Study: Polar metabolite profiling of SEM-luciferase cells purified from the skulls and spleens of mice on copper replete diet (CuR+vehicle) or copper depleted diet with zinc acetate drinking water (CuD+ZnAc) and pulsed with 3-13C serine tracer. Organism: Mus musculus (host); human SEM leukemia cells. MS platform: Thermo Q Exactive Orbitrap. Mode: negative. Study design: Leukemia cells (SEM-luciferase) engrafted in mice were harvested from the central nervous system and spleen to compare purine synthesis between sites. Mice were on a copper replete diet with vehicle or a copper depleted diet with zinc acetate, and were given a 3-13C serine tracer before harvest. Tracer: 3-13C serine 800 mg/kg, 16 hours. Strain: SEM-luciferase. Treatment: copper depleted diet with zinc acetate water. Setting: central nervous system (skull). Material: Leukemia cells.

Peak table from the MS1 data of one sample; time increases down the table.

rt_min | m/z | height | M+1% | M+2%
8.97 | 251.024 | 2.0e6 | - | -
8.97 | 315.042 | 2.0e6 | - | -
8.97 | 397.965 | 1.0e6 | - | -
8.97 | 205.036 | 9.7e5 | - | -
8.97 | 297.883 | 8.8e5 | - | -
8.97 | 172.959 | 6.6e5 | - | -
8.97 | 96.009 | 5.6e5 | - | -
8.97 | 226.084 | 3.7e5 | - | -
8.97 | 289.021 | 3.1e5 | - | -
8.99 | 525.038 | 1.9e6 | - | -
8.99 | 175.001 | 9.0e5 | - | -
8.99 | 252.526 | 5.2e5 | - | -
8.99 | 460.080 | 4.5e5 | - | -
8.99 | 201.041 | 3.2e5 | - | -
8.99 | 197.912 | 3.2e5 | - | -
9.01 | 259.985 | 1.6e6 | - | -
9.01 | 405.069 | 7.7e5 | - | -
9.01 | 308.069 | 6.9e5 | - | -
9.01 | 197.057 | 5.5e5 | - | -
9.01 | 194.992 | 4.5e5 | - | -
9.01 | 91.022 | 2.1e5 | - | -
9.03 | 227.961 | 1.9e6 | - | -
9.03 | 197.978 | 1.4e6 | - | -
9.03 | 153.991 | 7.3e5 | - | -
9.03 | 149.046 | 4.6e5 | - | -
9.03 | 187.098 | 3.4e5 | - | -
9.03 | 114.028 | 2.7e5 | - | -
9.03 | 139.023 | 2.3e5 | - | -
9.05 | 376.042 | 2.9e6 | - | -
9.05 | 356.994 | 2.8e6 | 12 | -
9.05 | 176.993 | 1.4e6 | - | -
9.05 | 174.965 | 1.3e6 | - | -
9.05 | 428.951 | 1.0e6 | - | -
9.05 | 156.031 | 5.5e5 | - | -
9.05 | 382.966 | 4.7e5 | - | -
9.05 | 175.054 | 4.6e5 | - | -
9.05 | 319.032 | 4.1e5 | - | -
9.05 | 327.181 | 3.3e5 | - | -
9.05 | 167.989 | 3.1e5 | - | -
9.05 | 124.023 | 2.7e5 | - | -
9.05 | 167.035 | 2.7e5 | - | -
9.05 | 108.043 | 2.7e5 | - | -
9.05 | 115.077 | 2.6e5 | - | -
9.07 | 495.081 | 7.4e5 | - | -
9.07 | 345.046 | 6.8e5 | - | -
9.07 | 405.009 | 4.6e5 | - | -
9.07 | 369.022 | 4.4e5 | - | -
9.07 | 128.010 | 2.9e5 | - | -
9.07 | 362.994 | 2.3e5 | - | -
9.09 | 389.035 | 2.2e6 | - | -
9.09 | 392.053 | 1.4e6 | - | -
9.09 | 197.978 | 1.2e6 | - | -
9.09 | 327.034 | 1.2e6 | - | -
9.09 | 550.118 | 1.0e6 | - | -
9.09 | 207.031 | 7.5e5 | - | -
9.09 | 446.034 | 3.0e5 | - | -
9.09 | 231.051 | 2.9e5 | - | -
9.11 | 407.045 | 6.8e5 | - | -
9.11 | 385.017 | 4.3e5 | - | -
9.11 | 115.040 | 3.8e5 | - | -
9.12 | 175.995 | 2.7e6 | 16 | -
9.12 | 350.976 | 1.1e6 | - | -
9.12 | 177.993 | 1.0e6 | - | -
9.12 | 394.053 | 7.2e5 | - | -
9.12 | 189.041 | 6.9e5 | - | -
9.12 | 166.055 | 5.9e5 | - | -
9.12 | 285.026 | 3.8e5 | - | -
9.12 | 229.036 | 3.5e5 | - | -
9.12 | 228.052 | 3.4e5 | - | -
9.12 | 471.027 | 3.4e5 | - | -
9.12 | 199.025 | 3.2e5 | - | -
9.12 | 76.012 | 3.0e5 | - | -
9.12 | 243.052 | 2.4e5 | - | -
9.14 | 267.072 | 1.5e6 | - | -
9.14 | 249.062 | 1.3e6 | - | -
9.14 | 213.002 | 1.2e6 | - | -
9.14 | 295.886 | 1.0e6 | - | -
9.14 | 191.009 | 7.3e5 | - | -
9.14 | 374.087 | 5.9e5 | - | -
9.14 | 168.028 | 5.7e5 | - | -
9.14 | 311.063 | 4.8e5 | - | -
9.14 | 467.086 | 3.1e5 | - | -
9.16 | 127.999 | 1.8e6 | - | -
9.16 | 83.025 | 4.7e5 | - | -
9.16 | 663.136 | 2.9e5 | - | -
9.16 | 257.031 | 2.4e5 | - | -
9.18 | 173.497 | 9.2e5 | - | -
9.18 | 153.020 | 3.6e5 | - | -
9.18 | 129.014 | 3.5e5 | - | -
9.18 | 247.986 | 2.9e5 | - | -
9.20 | 219.051 | 6.2e5 | - | -
9.20 | 232.946 | 3.5e5 | - | -
9.20 | 337.331 | 2.8e5 | - | -
9.20 | 374.054 | 2.6e5 | - | -
9.22 | 429.059 | 2.3e6 | 13 | -
9.22 | 159.030 | 1.1e6 | - | -
9.22 | 487.101 | 1.1e6 | - | -
9.22 | 377.017 | 5.3e5 | - | -
9.22 | 499.062 | 4.5e5 | - | -
9.22 | 144.030 | 4.1e5 | - | -
9.22 | 408.061 | 3.1e5 | - | -
9.22 | 84.009 | 3.1e5 | - | -
9.22 | 173.046 | 3.0e5 | - | -
9.22 | 268.086 | 2.5e5 | - | -
9.24 | 386.067 | 1.9e6 | - | -
9.24 | 186.953 | 8.2e5 | - | -
9.24 | 337.056 | 6.7e5 | - | -
9.24 | 130.051 | 5.4e5 | - | -
9.24 | 137.036 | 4.2e5 | - | -
9.24 | 153.991 | 4.0e5 | - | -
9.24 | 679.131 | 3.8e5 | - | -
9.24 | 436.055 | 3.5e5 | - | -
9.24 | 230.959 | 3.2e5 | - | -
9.24 | 529.086 | 3.0e5 | - | -
9.24 | 191.057 | 2.5e5 | - | -
9.26 | 147.024 | 9.6e5 | - | -
9.26 | 391.089 | 6.7e5 | - | -
9.26 | 418.045 | 4.6e5 | - | -
9.26 | 225.041 | 4.3e5 | - | -
9.26 | 164.981 | 3.5e5 | - | -
9.26 | 191.092 | 3.0e5 | - | -
9.26 | 198.004 | 2.9e5 | - | -
9.28 | 265.057 | 2.1e6 | - | -
9.28 | 278.948 | 1.7e6 | - | -
9.28 | 164.057 | 1.5e6 | - | -
9.28 | 321.002 | 5.7e5 | - | -
9.28 | 348.999 | 4.7e5 | - | -
9.28 | 279.948 | 4.5e5 | - | -
9.28 | 114.056 | 3.6e5 | - | -
9.28 | 275.980 | 3.5e5 | - | -
9.28 | 589.027 | 3.5e5 | - | -
9.28 | 144.002 | 3.5e5 | - | -
9.28 | 167.989 | 3.0e5 | - | -
9.28 | 151.003 | 2.9e5 | - | -
9.28 | 304.990 | 2.8e5 | - | -
9.28 | 84.017 | 2.4e5 | - | -
9.28 | 516.060 | 2.1e5 | - | -
9.30 | 112.988 | 3.0e6 | - | -
9.30 | 275.041 | 1.4e6 | - | -
9.30 | 136.041 | 9.4e5 | - | -
9.30 | 129.014 | 9.1e5 | - | -
9.30 | 347.004 | 8.5e5 | - | -
9.30 | 78.959 | 5.0e5 | - | -
9.30 | 100.988 | 4.6e5 | - | -
9.30 | 343.018 | 3.7e5 | - | -
9.32 | 190.036 | 1.3e6 | - | -
9.32 | 487.022 | 5.6e5 | - | -
9.32 | 172.998 | 4.6e5 | - | -
9.32 | 423.079 | 4.5e5 | - | -
9.32 | 379.050 | 3.3e5 | - | -
9.32 | 135.971 | 3.3e5 | - | -
9.32 | 567.066 | 2.4e5 | - | -
9.34 | 343.029 | 2.4e6 | 13 | -
9.34 | 279.940 | 2.3e6 | - | -
9.34 | 88.012 | 1.5e6 | - | -
9.34 | 586.994 | 1.2e6 | 27 | -
9.34 | 73.030 | 1.1e6 | - | -
9.34 | 129.024 | 1.1e6 | - | -
9.34 | 515.056 | 9.7e5 | - | -
9.34 | 299.039 | 8.4e5 | - | -
9.34 | 290.968 | 6.7e5 | - | -
9.34 | 566.114 | 6.5e5 | - | -
9.34 | 294.994 | 5.7e5 | - | -
9.34 | 387.069 | 5.2e5 | - | -
9.34 | 533.066 | 5.2e5 | - | -
9.34 | 324.033 | 4.9e5 | - | -
9.34 | 503.197 | 4.7e5 | - | -
9.34 | 140.983 | 4.2e5 | - | -
9.34 | 168.955 | 4.2e5 | - | -
9.34 | 410.961 | 3.8e5 | - | -
9.34 | 341.063 | 3.3e5 | - | -
9.34 | 359.063 | 3.2e5 | - | -
9.34 | 390.051 | 3.2e5 | - | -
9.34 | 312.938 | 2.7e5 | - | -
9.35 | 152.981 | 3.2e6 | - | -
9.35 | 425.004 | 2.6e6 | - | -
9.35 | 346.057 | 2.5e6 | - | -
9.35 | 119.035 | 2.3e6 | - | -
9.35 | 466.003 | 9.6e5 | - | -
9.35 | 381.049 | 9.2e5 | - | -
9.35 | 505.065 | 6.2e5 | - | -
9.35 | 421.004 | 5.2e5 | - | -
9.35 | 129.026 | 5.0e5 | - | -
9.35 | 147.038 | 4.9e5 | - | -
9.35 | 233.007 | 4.5e5 | - | -
9.35 | 520.992 | 4.1e5 | - | -
9.35 | 214.985 | 3.4e5 | - | -
9.35 | 177.005 | 3.4e5 | - | -
9.37 | 130.999 | 2.1e6 | - | -
9.37 | 363.037 | 1.2e6 | - | -
9.37 | 337.042 | 7.3e5 | - | -
9.37 | 584.125 | 4.9e5 | - | -
9.37 | 249.026 | 4.2e5 | - | -
9.37 | 439.014 | 4.0e5 | - | -
9.37 | 335.044 | 3.8e5 | - | -
9.37 | 124.040 | 3.3e5 | - | -
9.37 | 265.148 | 3.0e5 | - | -
9.37 | 559.098 | 2.9e5 | - | -
9.37 | 173.026 | 2.8e5 | - | -
9.37 | 364.057 | 2.0e5 | - | -
9.39 | 405.030 | 2.7e6 | - | -
9.39 | 361.040 | 1.6e6 | - | -
9.39 | 441.051 | 1.5e6 | - | -
9.39 | 217.017 | 1.2e6 | - | -
9.39 | 443.015 | 1.2e6 | 26 | -
9.39 | 365.054 | 1.1e6 | - | -
9.39 | 447.992 | 8.9e5 | 31 | -
9.39 | 599.021 | 7.5e5 | - | -
9.39 | 118.999 | 5.8e5 | - | -
9.39 | 628.059 | 5.6e5 | - | -
9.39 | 461.025 | 5.5e5 | - | -
9.39 | 658.032 | 4.9e5 | - | -
9.39 | 361.019 | 3.8e5 | - | -
9.39 | 191.091 | 3.6e5 | - | -
9.39 | 258.039 | 3.4e5 | - | -
9.39 | 448.006 | 3.0e5 | - | -
9.39 | 605.004 | 2.5e5 | - | -
9.41 | 191.029 | 1.3e6 | - | -
9.41 | 640.021 | 8.6e5 | - | -
9.41 | 86.001 | 6.7e5 | - | -
9.41 | 583.061 | 5.0e5 | - | -
9.41 | 617.033 | 4.5e5 | - | -
9.41 | 820.086 | 4.5e5 | - | -
9.41 | 517.212 | 4.4e5 | - | -
9.41 | 320.063 | 4.0e5 | - | -
9.41 | 291.084 | 3.9e5 | - | -
9.41 | 426.008 | 3.6e5 | - | -
9.41 | 467.006 | 3.3e5 | - | -
9.43 | 129.014 | 1.1e6 | - | -
9.43 | 251.018 | 9.2e5 | - | -
9.43 | 502.981 | 9.1e5 | - | -
9.43 | 208.047 | 6.0e5 | - | -
9.43 | 96.978 | 6.0e5 | - | -
9.43 | 227.202 | 5.1e5 | - | -
9.43 | 250.987 | 2.7e5 | - | -
9.43 | 185.004 | 2.7e5 | - | -
9.43 | 395.028 | 2.6e5 | - | -
9.45 | 129.025 | 1.1e6 | - | -
9.45 | 205.160 | 8.8e5 | - | -
9.45 | 403.063 | 8.4e5 | - | -
9.45 | 347.060 | 5.5e5 | - | -
9.45 | 137.941 | 5.3e5 | - | -
9.45 | 319.049 | 4.6e5 | - | -
9.45 | 149.046 | 3.9e5 | - | -
9.45 | 317.050 | 3.9e5 | - | -
9.45 | 146.982 | 3.9e5 | - | -
9.45 | 183.030 | 3.3e5 | - | -
9.45 | 583.026 | 2.9e5 | - | -
9.45 | 102.020 | 2.4e5 | - | -
9.45 | 189.005 | 2.3e5 | - | -
9.45 | 406.010 | 2.2e5 | - | -
9.47 | 303.036 | 1.6e6 | - | -
9.47 | 147.036 | 1.3e6 | - | -
9.47 | 613.143 | 8.9e5 | - | -
9.47 | 183.007 | 7.5e5 | - | -
9.47 | 301.018 | 6.5e5 | - | -
9.47 | 87.012 | 4.6e5 | - | -
9.47 | 412.052 | 3.9e5 | - | -
9.47 | 190.949 | 3.4e5 | - | -
9.47 | 394.952 | 3.4e5 | - | -
9.47 | 216.020 | 3.3e5 | - | -
9.47 | 129.059 | 3.3e5 | - | -
9.47 | 128.980 | 3.0e5 | - | -
9.47 | 90.028 | 2.9e5 | - | -
9.47 | 131.026 | 2.4e5 | - | -
9.49 | 175.017 | 1.1e6 | - | -
9.49 | 193.036 | 9.3e5 | - | -
9.49 | 242.177 | 8.7e5 | - | -
9.49 | 422.076 | 5.1e5 | - | -
9.49 | 263.018 | 4.9e5 | - | -
9.49 | 200.021 | 4.9e5 | - | -
9.49 | 233.031 | 3.8e5 | - | -
9.49 | 167.045 | 3.1e5 | - | -
9.49 | 118.051 | 2.7e5 | - | -
9.49 | 504.010 | 1.8e5 | - | -
9.51 | 340.204 | 8.9e5 | - | -
9.51 | 601.072 | 7.3e5 | - | -
9.51 | 362.043 | 6.3e5 | - | -
9.51 | 202.073 | 4.2e5 | - | -
9.51 | 294.084 | 3.8e5 | - | -
9.51 | 313.165 | 3.6e5 | - | -
9.51 | 338.074 | 3.6e5 | - | -
9.51 | 366.069 | 3.4e5 | - | -
9.51 | 91.717 | 3.1e5 | - | -
9.51 | 327.181 | 3.1e5 | - | -
9.51 | 481.040 | 2.9e5 | - | -
9.51 | 153.031 | 2.6e5 | - | -
9.51 | 287.042 | 2.2e5 | - | -
9.53 | 172.025 | 4.9e5 | - | -
9.53 | 541.086 | 4.2e5 | - | -
9.53 | 231.051 | 3.8e5 | - | -
9.53 | 479.086 | 3.0e5 | - | -
9.53 | 227.961 | 2.4e5 | - | -
9.53 | 614.146 | 2.2e5 | - | -
9.55 | 201.004 | 2.3e6 | - | -
9.55 | 100.041 | 1.4e6 | - | -
9.55 | 243.028 | 6.6e5 | - | -
9.55 | 207.051 | 5.6e5 | - | -
9.55 | 89.013 | 4.0e5 | - | -
9.55 | 352.974 | 3.2e5 | - | -
9.55 | 435.056 | 2.4e5 | - | -
9.57 | 95.980 | 8.6e5 | - | -
9.57 | 557.080 | 6.4e5 | - | -
9.59 | 78.959 | 3.2e6 | - | -
9.59 | 539.068 | 1.5e6 | 22 | -
9.59 | 114.020 | 3.7e5 | - | -
9.59 | 198.005 | 3.6e5 | - | -
9.59 | 275.125 | 2.9e5 | - | -
9.59 | 175.062 | 2.8e5 | - | -
9.59 | 235.046 | 2.2e5 | - | -
9.60 | 173.016 | 1.2e6 | 36 | -
9.60 | 336.328 | 1.0e6 | 19 | -
9.60 | 354.022 | 7.5e5 | - | -
9.60 | 292.021 | 7.0e5 | - | -
9.60 | 421.025 | 5.7e5 | - | -
9.60 | 251.041 | 4.7e5 | - | -
9.60 | 335.976 | 4.3e5 | - | -
9.60 | 153.990 | 4.2e5 | - | -
9.60 | 276.988 | 3.5e5 | - | -
9.60 | 96.009 | 3.4e5 | - | -
9.60 | 350.050 | 3.4e5 | - | -
9.60 | 377.035 | 2.9e5 | - | -
9.60 | 755.080 | 2.2e5 | - | -
9.60 | 211.025 | 2.2e5 | - | -
9.60 | 241.218 | 2.1e5 | - | -
9.60 | 163.077 | 2.0e5 | - | -
9.62 | 417.053 | 6.7e5 | - | -
9.62 | 332.040 | 5.0e5 | - | -
9.62 | 310.032 | 4.0e5 | - | -
9.62 | 143.108 | 3.5e5 | - | -
9.62 | 338.027 | 3.5e5 | - | -
9.62 | 184.025 | 2.5e5 | - | -
9.62 | 203.020 | 2.2e5 | - | -
9.62 | 164.036 | 2.1e5 | - | -
9.62 | 202.036 | 2.1e5 | - | -
9.62 | 303.975 | 1.9e5 | - | -
9.64 | 488.060 | 9.1e5 | - | -
9.64 | 274.010 | 4.5e5 | - | -
9.64 | 316.045 | 3.6e5 | - | -
9.64 | 524.077 | 1.9e5 | - | -
9.66 | 154.981 | 8.7e5 | - | -
9.66 | 555.064 | 7.3e5 | - | -
9.66 | 149.028 | 5.3e5 | - | -
9.66 | 440.999 | 4.3e5 | - | -
9.66 | 200.974 | 3.7e5 | - | -
9.66 | 369.023 | 3.7e5 | - | -
9.66 | 416.041 | 3.1e5 | - | -
9.66 | 365.010 | 2.8e5 | - | -
9.66 | 425.095 | 2.5e5 | - | -
9.66 | 291.009 | 2.4e5 | - | -
9.66 | 81.046 | 2.0e5 | - | -
9.66 | 140.983 | 2.0e5 | - | -
9.68 | 228.997 | 1.9e6 | - | -
9.68 | 197.997 | 8.5e5 | - | -
9.68 | 303.014 | 8.2e5 | - | -
9.68 | 267.073 | 7.8e5 | - | -
9.68 | 161.994 | 7.4e5 | - | -
9.68 | 116.036 | 4.5e5 | - | -
9.68 | 437.020 | 3.9e5 | - | -
9.68 | 323.079 | 3.0e5 | - | -
9.68 | 197.912 | 2.5e5 | - | -
9.68 | 173.082 | 2.4e5 | - | -
9.68 | 299.881 | 1.9e5 | - | -
9.70 | 112.988 | 2.2e6 | - | -
9.70 | 179.992 | 2.5e5 | - | -
9.70 | 196.062 | 1.9e5 | - | -
9.70 | 185.046 | 1.8e5 | - | -
9.70 | 194.046 | 1.8e5 | - | -
9.70 | 128.010 | 1.8e5 | - | -
9.72 | 415.038 | 1.8e6 | - | -
9.72 | 399.043 | 1.4e6 | - | -
9.72 | 161.010 | 1.2e6 | - | -
9.72 | 351.094 | 5.2e5 | - | -
9.72 | 370.017 | 4.4e5 | - | -
9.72 | 141.009 | 3.7e5 | - | -
9.72 | 197.972 | 3.6e5 | - | -
9.72 | 189.022 | 3.0e5 | - | -
9.72 | 314.029 | 2.7e5 | - | -
9.72 | 266.981 | 2.3e5 | - | -
9.72 | 195.030 | 2.2e5 | - | -
9.72 | 112.041 | 2.1e5 | - | -
9.72 | 154.994 | 1.9e5 | - | -
9.72 | 197.046 | 1.8e5 | - | -
9.72 | 556.066 | 1.6e5 | - | -
9.74 | 110.991 | 2.0e6 | 9 | -
9.74 | 168.984 | 7.1e5 | - | -
9.74 | 602.989 | 6.6e5 | - | -
9.74 | 185.010 | 5.3e5 | - | -
9.74 | 154.003 | 4.1e5 | - | -
9.74 | 379.967 | 3.5e5 | - | -
9.74 | 155.035 | 2.4e5 | - | -
9.74 | 182.994 | 2.3e5 | - | -
9.74 | 159.067 | 2.1e5 | - | -
9.74 | 180.005 | 2.1e5 | - | -
9.74 | 227.961 | 2.1e5 | - | -
9.74 | 201.982 | 1.4e5 | - | -
9.76 | 110.025 | 1.6e6 | - | -
9.76 | 453.994 | 3.2e5 | - | -
9.76 | 394.993 | 2.8e5 | - | -
9.76 | 200.998 | 2.4e5 | - | -
